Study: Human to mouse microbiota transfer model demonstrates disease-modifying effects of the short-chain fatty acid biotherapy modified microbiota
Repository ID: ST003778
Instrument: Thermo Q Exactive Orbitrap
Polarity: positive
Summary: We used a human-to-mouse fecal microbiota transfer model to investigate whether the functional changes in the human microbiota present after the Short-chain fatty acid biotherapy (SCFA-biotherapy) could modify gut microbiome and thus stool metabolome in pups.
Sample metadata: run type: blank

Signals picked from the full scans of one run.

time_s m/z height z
1658 453.2591 9.5e5 -
1658 169.1341 4.6e5 -
1659 340.3032 2.6e6 -
1659 405.1995 1.5e6 -
1659 227.1994 1.1e6 -
1659 150.1129 9.0e5 -
1659 299.2591 5.4e5 -
1660 341.7644 6.4e6 -
1660 277.2300 2.1e6 -
1660 340.1790 1.3e6 -
1660 100.1125 8.8e5 -
1660 362.2416 8.8e5 -
1660 374.2373 6.2e5 -
1661 225.1966 2.8e6 -
1661 342.2659 1.1e6 -
1661 454.8494 7.0e5 -
1661 219.0478 5.5e5 -
1661 85.1893 5.1e5 -
1662 697.5414 3.7e6 1
1662 453.4492 7.4e5 -
1663 180.1025 1.4e6 -
1663 340.3162 1.2e6 -
1663 340.4254 7.3e5 -
1663 253.0472 7.0e5 -
1666 277.7312 6.3e5 -
1666 142.0869 5.3e5 -
1668 340.2046 1.5e6 2
1668 453.2597 6.8e5 -
1669 155.0818 5.3e5 -
1670 198.0049 1.4e6 -
1670 218.1545 6.2e5 -
1673 227.6776 2.5e6 -
1673 250.0516 5.2e5 -
1674 340.3423 7.6e5 -
1674 679.6327 5.1e5 -
1678 340.3281 1.5e6 -
1679 454.8492 5.4e5 -
1680 331.7559 1.3e6 -
1680 85.0640 1.1e6 -
1680 122.0603 4.9e5 -
1681 144.9278 6.2e5 -
1682 340.3163 1.5e6 -
1682 234.9180 7.1e5 -
1683 168.9465 8.0e5 -
1684 162.9296 4.8e5 -
1685 97.9915 5.9e5 -
1685 302.5657 5.4e5 -
1687 227.1526 6.2e5 -
1688 343.3056 8.2e5 -
1688 340.8294 5.3e5 -
1689 331.2547 2.8e6 -
1689 452.3574 5.5e5 -
1689 213.1785 5.0e5 -
1690 146.0815 5.2e5 -
1693 340.8049 7.7e5 -
1693 453.2588 5.3e5 -
1694 340.0959 5.1e5 -
1695 453.4489 5.1e5 -
1695 362.2418 4.9e5 2
1696 543.0966 5.4e5 -
1698 340.3415 9.0e5 -
1702 340.1807 9.9e5 -
1704 112.0872 8.4e5 -
1708 340.2041 6.2e5 -
1712 103.0867 7.1e5 -
1714 182.0098 6.7e5 -
1720 103.0868 5.8e5 -
1720 119.0818 5.7e5 -
1757 151.0329 1.6e6 -
1770 103.0868 4.9e5 -
1808 119.0818 4.6e5 -
1816 103.0868 5.1e5 -
1816 119.0818 4.6e5 -
